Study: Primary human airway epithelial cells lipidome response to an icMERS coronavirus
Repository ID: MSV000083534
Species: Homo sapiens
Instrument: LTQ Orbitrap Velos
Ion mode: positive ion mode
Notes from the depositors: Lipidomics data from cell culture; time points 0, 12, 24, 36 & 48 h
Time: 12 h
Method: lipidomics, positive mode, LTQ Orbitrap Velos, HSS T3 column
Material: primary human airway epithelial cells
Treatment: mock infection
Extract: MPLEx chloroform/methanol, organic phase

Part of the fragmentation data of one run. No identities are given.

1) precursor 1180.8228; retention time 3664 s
Top (> 70 %): 694.9470 1151.9220. High (30–70 %): 1163.1559. Mid (10–30 %): 358.1980 604.5615 677.0624 796.7454 816.8990 856.8230 867.6295 869.0724 900.5084 1060.7599 1067.0034 1104.8253 1119.3649 1121.1466 1145.1859.

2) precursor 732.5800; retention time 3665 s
Top (> 70 %): 364.3210 365.3390. High (30–70 %): 366.3298 368.3943 392.3473 393.3585 713.7341 714.6946. Mid (10–30 %): 184.1118 339.3585 340.3508 367.3926 369.3677 394.3427. Low (≤ 10 %): 341.3383 391.3481 419.3486 591.6666.

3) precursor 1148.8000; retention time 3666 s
Top (> 70 %): 986.9696. High (30–70 %): 662.8306 1089.2455 1131.0317. Mid (10–30 %): 368.3755 380.6768 504.2891 518.3668 546.5576 660.7720 734.6779 800.9299 824.2455 824.9443 985.9125 987.7549 1104.9452 1112.9633.

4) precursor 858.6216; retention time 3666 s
Top (> 70 %): 184.0727. Mid (10–30 %): 124.1118 185.0765 771.4870. Low (≤ 10 %): 113.1069 116.9668 195.0350 196.1788 209.1527 463.9337 673.6190 716.6000.

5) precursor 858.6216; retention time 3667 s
Top (> 70 %): 673.7073. Mid (10–30 %): 196.1151 717.8157 771.7012 798.6993 840.9517. Low (≤ 10 %): 184.1040 195.1000 799.6747 800.7614 840.1775.

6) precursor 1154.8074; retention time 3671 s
Top (> 70 %): 668.9482. High (30–70 %): 1137.0480. Mid (10–30 %): 650.7954 657.0079 830.9369 853.8907 993.0310 994.8182 1034.5160 1036.7867. Low (≤ 10 %): 513.6682 667.7312 868.9999 1040.7931 1057.1876 1070.0786 1095.1381.

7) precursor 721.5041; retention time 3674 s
Top (> 70 %): 184.0791. High (30–70 %): 580.6361. Mid (10–30 %): 184.8806 579.7616 663.7482 664.6600 702.8719 703.8827 704.7230. Low (≤ 10 %): 240.1941 371.2107 537.6787 546.4816 565.8014 569.8257 578.7731 593.2015 661.4635.

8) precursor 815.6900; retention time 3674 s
Top (> 70 %): 184.0544. High (30–70 %): 797.7762. Mid (10–30 %): 185.0220. Low (≤ 10 %): 186.0286.

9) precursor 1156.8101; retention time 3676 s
Top (> 70 %): 994.8298. High (30–70 %): 995.9662 1139.1451. Mid (10–30 %): 668.7555 669.6757 670.9167 788.9137 832.6392 836.8276 888.7646 933.3270 1099.0940 1125.5785. Low (≤ 10 %): 580.5334 691.9982 1012.4298 1094.1173 1097.8268.

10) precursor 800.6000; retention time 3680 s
Top (> 70 %): 659.6963. Mid (10–30 %): 184.0322 658.7555. Low (≤ 10 %): 657.7166 660.3818.

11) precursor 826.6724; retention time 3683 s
Top (> 70 %): 184.0729. Mid (10–30 %): 185.0767 685.5999. Low (≤ 10 %): 125.0000 162.9550.

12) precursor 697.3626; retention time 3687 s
Top (> 70 %): 311.3186 323.3075 678.7453. High (30–70 %): 679.7384 680.4325. Mid (10–30 %): 305.3018 312.2740 340.0325. Low (≤ 10 %): 599.6141 641.5839 660.6550 661.7419.

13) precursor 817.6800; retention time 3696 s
Top (> 70 %): 184.0310. Mid (10–30 %): 632.6765 799.7683. Low (≤ 10 %): 185.0317.

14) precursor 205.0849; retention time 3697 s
Top (> 70 %): 148.9737. High (30–70 %): 163.9630 187.1438. Mid (10–30 %): 135.1181 145.1301 163.1446 177.1670. Low (≤ 10 %): 101.0794 112.9174 116.8527 131.1484 134.1184 161.0968 188.1539.

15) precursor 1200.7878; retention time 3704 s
Top (> 70 %): 1038.9160. Mid (10–30 %): 1039.9419.

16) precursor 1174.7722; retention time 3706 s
Top (> 70 %): 1012.9270. Mid (10–30 %): 1013.9161.

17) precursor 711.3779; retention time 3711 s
Top (> 70 %): 337.3108. High (30–70 %): 694.4135. Mid (10–30 %): 319.3107 339.9667 692.8390 693.7594. Low (≤ 10 %): 311.2686 580.7328 590.6951 591.6564 612.6454 613.5952 651.6080.

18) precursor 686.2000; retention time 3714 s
Top (> 70 %): 359.0276 361.0250. High (30–70 %): 149.0445 221.0839 225.0426 239.0945 341.0166 343.0149 355.0693 357.0667 360.0280 431.0858. Mid (10–30 %): 167.0551 285.0089 299.0609 342.0175 356.0696 429.0876.

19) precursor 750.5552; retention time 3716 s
Top (> 70 %): 626.6781 707.7156. Mid (10–30 %): 390.2692 412.3575 609.6575 732.6080. Low (≤ 10 %): 184.0771 361.3928 608.7413 627.6271 652.7256 663.6199 690.8298 692.6847 706.6848.

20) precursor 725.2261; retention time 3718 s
Top (> 70 %): 681.6416. High (30–70 %): 682.6316. Mid (10–30 %): 364.2769 627.7439 666.6183 706.7817 707.6604. Low (≤ 10 %): 361.4142 365.3959 386.3666 390.4713 425.5010 459.3704 561.5731 626.6760 667.6830 689.7798 708.6422.

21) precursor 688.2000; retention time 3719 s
Top (> 70 %): 361.0246. High (30–70 %): 149.0444 221.0835 343.0140 357.0660 359.0309 360.0273 362.0249 363.0222 431.0850. Mid (10–30 %): 223.0796 225.0426 227.0387 239.0938 287.0058 356.0694 358.0663 433.0826.

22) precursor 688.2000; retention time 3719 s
Top (> 70 %): 431.1768 433.1658. High (30–70 %): 432.1627. Mid (10–30 %): 343.1141 357.1476 429.2007 430.1821. Low (≤ 10 %): 341.0701 342.0699 344.0951 345.0847 355.1466 356.1458 358.1456 359.1343 447.2337 671.2789.

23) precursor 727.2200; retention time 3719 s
Top (> 70 %): 364.2635. High (30–70 %): 363.2802. Mid (10–30 %): 365.2547 390.3091 683.6312 708.6692 709.6500. Low (≤ 10 %): 337.3724 388.2900 391.3054 392.3175 475.3119 628.6202 667.5850 668.5046 684.6014.

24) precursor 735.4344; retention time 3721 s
Top (> 70 %): 379.4345. High (30–70 %): 361.4210 718.3364. Mid (10–30 %): 184.0617 322.0638 637.6786. Low (≤ 10 %): 380.0381 467.3429 615.7064 716.8539.

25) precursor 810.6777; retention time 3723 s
Top (> 70 %): 184.0727. High (30–70 %): 146.9813 207.9972 627.5899. Mid (10–30 %): 605.5488 627.5232 751.5875. Low (≤ 10 %): 120.9658 124.9992 264.2675 265.2529 603.5373 625.5138 626.5862.

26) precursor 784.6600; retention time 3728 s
Top (> 70 %): 184.0728. Mid (10–30 %): 393.3336 394.3381 395.3414 420.3543 421.3569. Low (≤ 10 %): 207.9973 366.3066 392.3201 419.3502 643.6055.

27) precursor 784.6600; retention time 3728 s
Top (> 70 %): 643.6497 766.7273. High (30–70 %): 365.2737 391.2982 392.3051. Mid (10–30 %): 184.0353 364.2472 366.2823 390.3109 393.3522 394.3812 419.3512 420.3943 421.3883 604.6863 725.5714. Low (≤ 10 %): 395.3536 724.5984.

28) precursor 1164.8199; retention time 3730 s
Top (> 70 %): 1147.2321 1148.1622. High (30–70 %): 561.5680 649.6907 745.6897 794.7384 840.8395 843.5225 852.8444 1003.0608 1034.8728 1059.7135 1080.2053 1104.9276 1105.8242. Mid (10–30 %): 660.8262 740.8553 1090.1273.

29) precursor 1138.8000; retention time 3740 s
Top (> 70 %): 813.9327 826.9590 1086.7079 1102.9573 1121.5032. High (30–70 %): 281.9978 498.5607 553.8125 632.8883 718.6377 756.2871 761.8431 776.9395 785.3757 812.8682 836.6917 977.2771 1053.9449.

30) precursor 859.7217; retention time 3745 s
Top (> 70 %): 184.0070. Mid (10–30 %): 674.7074 841.8115.

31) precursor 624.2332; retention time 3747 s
Top (> 70 %): 221.0839 225.0424. High (30–70 %): 149.0445 239.0944 295.1024 299.0608. Mid (10–30 %): 167.0550 281.0503 369.1208. Low (≤ 10 %): 209.0111 227.0217 313.1129 355.0693 359.0273.

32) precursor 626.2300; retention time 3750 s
Top (> 70 %): 221.0838 225.0424 239.0943. High (30–70 %): 149.0445 223.0800 227.0389 295.1024 299.0609. Mid (10–30 %): 167.0550 222.0842 226.0423 240.0943 241.0908 281.0497 296.1028 297.0994 300.0621 301.0584.

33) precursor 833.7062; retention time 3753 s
Top (> 70 %): 184.0325. High (30–70 %): 747.6241. Mid (10–30 %): 185.0098 775.6558 816.9122.

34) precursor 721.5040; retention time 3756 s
Top (> 70 %): 184.0498. High (30–70 %): 580.6857 702.8303 703.7832. Mid (10–30 %): 185.1322 537.6258 579.6219 660.7589 661.7078 663.5801 664.5957 685.8978 686.7939 704.6620. Low (≤ 10 %): 402.3357 465.5585 643.9822 676.6268.

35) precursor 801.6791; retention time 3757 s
Top (> 70 %): 184.0817. Mid (10–30 %): 185.0776 661.7041 784.8264. Low (≤ 10 %): 759.7314.

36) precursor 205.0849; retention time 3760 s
Top (> 70 %): 149.0982. High (30–70 %): 163.1542 164.0222 177.1002 187.2121. Mid (10–30 %): 188.1367. Low (≤ 10 %): 83.0797 104.0236 143.1151 146.1705.

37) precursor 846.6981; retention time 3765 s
Top (> 70 %): 184.0726. Mid (10–30 %): 185.0762 478.0333 705.5750. Low (≤ 10 %): 124.9997 146.9810 164.0069 186.0766 399.2047 661.6100 683.5799 684.6358 787.5571.

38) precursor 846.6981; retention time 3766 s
Top (> 70 %): 661.6989. High (30–70 %): 684.7284. Mid (10–30 %): 660.7622 787.6908. Low (≤ 10 %): 184.0415 659.6534 662.6639 666.7272 705.8296 723.6687 788.7642 803.7089 828.6804.

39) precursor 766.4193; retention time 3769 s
Top (> 70 %): 294.3142 295.3181 641.5995. High (30–70 %): 120.9657 146.9815 164.0077 264.2676 603.5305 625.5124 642.6012. Mid (10–30 %): 184.0728 296.3211 640.5898. Low (≤ 10 %): 282.2791 291.2307 668.4778 707.4992 723.5303.

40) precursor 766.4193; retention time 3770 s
Top (> 70 %): 641.7030. High (30–70 %): 625.5585 642.7037 723.5967. Mid (10–30 %): 294.3397 295.2671 586.6967 707.7681 748.7426 749.6149. Low (≤ 10 %): 264.3192 390.3606 510.5153 640.7207 643.6103 707.0399 722.9666 748.0142.

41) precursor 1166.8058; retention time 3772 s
Top (> 70 %): 582.5870 1148.9999. High (30–70 %): 779.3678 826.9069 1081.8401 1082.7812 1107.4059 1108.2032 1120.1763 1152.6594. Mid (10–30 %): 802.7842 836.0143 939.1316 956.9541 1004.9567 1055.7201 1068.7865 1122.8577.

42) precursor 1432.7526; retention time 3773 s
Top (> 70 %): 1160.9707 1415.1160. High (30–70 %): 583.5198 655.7228 944.8334 996.1410 1069.0293 1106.7885 1230.0706 1231.1923 1290.4884 1335.2460 1347.8320 1374.9138. Mid (10–30 %): 1228.9753 1270.9290 1291.2037 1389.4368.

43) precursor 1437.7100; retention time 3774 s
Top (> 70 %): 863.9816 1419.3680. High (30–70 %): 736.8623 849.1453 897.9265 1059.8885 1181.9272 1264.9598 1377.6333 1379.2222 1404.4863 1405.1389. Mid (10–30 %): 647.5638 725.7683 829.6942 1136.4592 1201.2590 1278.6791.

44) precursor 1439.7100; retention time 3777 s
Top (> 70 %): 1355.0529. High (30–70 %): 851.8634 1228.5376 1380.2510 1395.3630 1407.4045. Mid (10–30 %): 600.1053 690.0110 809.1348 849.6022 864.6332 1118.0479 1150.9949 1338.9363 1349.5427 1381.4033 1401.9077 1421.0645.

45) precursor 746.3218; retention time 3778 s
Top (> 70 %): 605.6268. Mid (10–30 %): 184.0445 604.6381. Low (≤ 10 %): 606.2869 727.7571 728.7606.

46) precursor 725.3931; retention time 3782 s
Top (> 70 %): 351.4120. High (30–70 %): 708.4036. Mid (10–30 %): 340.0639. Low (≤ 10 %): 707.5341.

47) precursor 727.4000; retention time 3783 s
Top (> 70 %): 351.4061 352.3962 710.4164. High (30–70 %): 353.3928 709.4620. Mid (10–30 %): 333.3434 334.4012 340.0706 341.0614 342.0947 708.7039. Low (≤ 10 %): 237.2776 350.3291 363.4037 364.3625 365.3228 453.3655.

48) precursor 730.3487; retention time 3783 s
Top (> 70 %): 339.2883. Mid (10–30 %): 184.0728 367.3195 392.2912 730.3503. Low (≤ 10 %): 95.0854 97.1012 109.1007 121.1010 135.1161 265.2515 294.3139 340.2909 364.2593.

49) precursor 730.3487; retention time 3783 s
Top (> 70 %): 392.3427. Mid (10–30 %): 339.3719 364.2791 390.3503 391.3638 712.7024. Low (≤ 10 %): 365.3432 367.3976 393.2179 589.7185 711.7114.

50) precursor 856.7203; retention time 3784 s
Top (> 70 %): 694.7897. Mid (10–30 %): 797.7578. Low (≤ 10 %): 184.0053 671.7305 769.6266 796.6957 838.7462.

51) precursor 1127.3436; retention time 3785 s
Top (> 70 %): 1110.4471. High (30–70 %): 808.9087 1068.9539. Mid (10–30 %): 551.6096 657.7821 900.0522 934.9001 951.0551 957.0005 966.7883 981.2479 982.8022 997.0615 1007.8013 1042.0764 1043.7988 1067.9043 1111.9120.

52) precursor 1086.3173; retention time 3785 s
Top (> 70 %): 1038.3992. High (30–70 %): 355.1492 356.0963 1002.5492 1027.6204 1036.9810 1051.9015 1069.0876 1070.0057. Mid (10–30 %): 281.0728 325.9266 460.4257 484.5516 503.1948 747.5867 839.9379 1022.3566 1029.5792.

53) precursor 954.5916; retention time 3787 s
Top (> 70 %): 936.9363. High (30–70 %): 853.8401 869.4833 894.7804. Mid (10–30 %): 834.6837 835.7816 847.6971 859.6718 870.4622 877.7396 894.0204 895.9153 896.8132 907.7665 918.8173 920.1261 935.9319 937.9015.

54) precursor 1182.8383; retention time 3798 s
Top (> 70 %): 1165.1117. High (30–70 %): 1095.7772 1098.0035 1123.2429. Mid (10–30 %): 613.3016 696.6362 816.8079 834.7640 839.2434 848.7705 856.6217 898.7494 1021.2358 1062.7151 1097.3640 1121.4563 1146.9944 1165.9315.

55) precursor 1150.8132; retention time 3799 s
Top (> 70 %): 548.4985 1133.0945. High (30–70 %): 547.3250 802.7494 988.9702. Mid (10–30 %): 521.0846 524.3989 549.3586 574.3799 575.3700 664.8021 809.7875 856.6473 914.9023 1066.0560 1091.1774 1109.1272 1118.7012.

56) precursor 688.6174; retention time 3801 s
Top (> 70 %): 670.8372.

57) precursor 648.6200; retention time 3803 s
Top (> 70 %): 630.7859. High (30–70 %): 300.3724. Mid (10–30 %): 408.4915 629.8544. Low (≤ 10 %): 301.0685 349.4289 390.4742 612.7698 617.8192 618.8013 631.7742.

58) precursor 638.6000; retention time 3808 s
Top (> 70 %): 283.2623 311.2926 620.6365. High (30–70 %): 352.3952. Mid (10–30 %): 106.9053 217.1143 248.2442 264.2639 264.2914 272.1125 281.2480 282.2528 368.3770 386.9621 396.3884 440.4453 504.2955 626.2098.

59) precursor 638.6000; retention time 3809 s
Top (> 70 %): 620.6660. High (30–70 %): 341.3248. Mid (10–30 %): 339.2900 603.6888 621.6551. Low (≤ 10 %): 296.2630 311.3533 337.3708 564.8230 578.6614 580.7414 592.9642 593.8141 594.9209 602.5683 604.7180.

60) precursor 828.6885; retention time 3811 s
Top (> 70 %): 184.0728. Low (≤ 10 %): 167.9792 185.0765.

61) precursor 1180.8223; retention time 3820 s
Top (> 70 %): 1095.9098 1163.1415. High (30–70 %): 1081.9202 1121.1460. Mid (10–30 %): 422.9161 522.5427 540.4875 812.5403 838.7806 854.6063 1017.7992 1026.0514 1037.0208 1120.3256 1134.1461 1139.2509 1151.1543 1166.7189.

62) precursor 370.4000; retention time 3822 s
Top (> 70 %): 353.2579. High (30–70 %): 329.0587. Mid (10–30 %): 195.0870 282.3124 295.2003 310.3878 311.3591 326.4059 328.3109. Low (≤ 10 %): 132.1364 142.0534 160.9957 226.2599 227.2863 268.3269 269.3309 334.3246 335.3947.

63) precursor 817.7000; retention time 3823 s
Top (> 70 %): 184.0720. High (30–70 %): 799.8127. Mid (10–30 %): 185.0569 632.6978. Low (≤ 10 %): 186.0474.

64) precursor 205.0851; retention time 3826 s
Top (> 70 %): 149.0909. High (30–70 %): 163.0734 164.0155. Mid (10–30 %): 134.9773 144.9187 145.8158 187.1619. Low (≤ 10 %): 147.0458 148.1846.

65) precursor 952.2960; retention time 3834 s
Top (> 70 %): 903.3762. Mid (10–30 %): 237.0378 902.4802. Low (≤ 10 %): 607.3547 681.3137 866.8486 867.8370 933.9663.

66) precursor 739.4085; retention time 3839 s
Top (> 70 %): 365.3691. High (30–70 %): 722.5428. Mid (10–30 %): 340.0396 347.3954 720.9094 721.8721. Low (≤ 10 %): 366.2582 679.4736.

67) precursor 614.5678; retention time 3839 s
Top (> 70 %): 497.5468. Mid (10–30 %): 118.1222 264.2676 496.5432. Low (≤ 10 %): 269.3029 292.2990 297.3336 558.4100.

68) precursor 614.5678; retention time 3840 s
Top (> 70 %): 579.6248 597.5934. High (30–70 %): 313.3156 341.3681 357.1434 551.6811 595.8249 596.7692. Mid (10–30 %): 264.2593 355.1919 356.2235 358.2219 359.1935 415.2511 483.6924 558.5313. Low (≤ 10 %): 292.3637 580.2924.

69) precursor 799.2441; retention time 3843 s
Top (> 70 %): 781.8899. High (30–70 %): 184.0731 547.4212 658.7804 739.6835 740.6946 781.0206. Mid (10–30 %): 657.7753 710.9315 711.9650 741.9171 755.7129 782.7664. Low (≤ 10 %): 616.8214 618.8328 701.6056 724.0221 766.9695.

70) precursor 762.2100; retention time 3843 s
Top (> 70 %): 184.0727. Mid (10–30 %): 149.0444 185.0764 283.0474 299.0607 300.0611 301.0577 361.0243 417.0324. Low (≤ 10 %): 151.0411 167.0552 221.0837 225.0423 281.0500 282.0507 343.0140 357.0656 360.0281.

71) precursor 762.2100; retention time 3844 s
Top (> 70 %): 281.0550 283.0327 505.1791 507.1907. High (30–70 %): 184.0831 282.0629 284.0177 431.1588 433.1205 506.1632. Mid (10–30 %): 285.0319 343.0196 357.1045 430.1432 432.1398 503.1680 504.2019 744.9460.

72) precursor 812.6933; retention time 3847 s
Top (> 70 %): 184.0726 207.9973. Mid (10–30 %): 120.9657 605.5472. Low (≤ 10 %): 627.5297.

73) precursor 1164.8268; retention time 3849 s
Top (> 70 %): 677.7783 678.7186 1079.8359 1147.0942. High (30–70 %): 562.5250 658.8073 660.7477 751.6696 882.9545 892.7622 1082.8744 1105.0919 1122.0115. Mid (10–30 %): 565.0277 576.6116 1091.2573 1106.9750 1147.9027.

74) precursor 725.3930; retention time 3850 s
Top (> 70 %): 351.3456. High (30–70 %): 681.6019 707.8121 708.5046. Mid (10–30 %): 333.3198 339.9742 627.6866 666.5906 669.5150 682.6382 706.6134. Low (≤ 10 %): 364.2841 365.4050 386.2490 390.3368 600.6334 626.7301 665.6851.
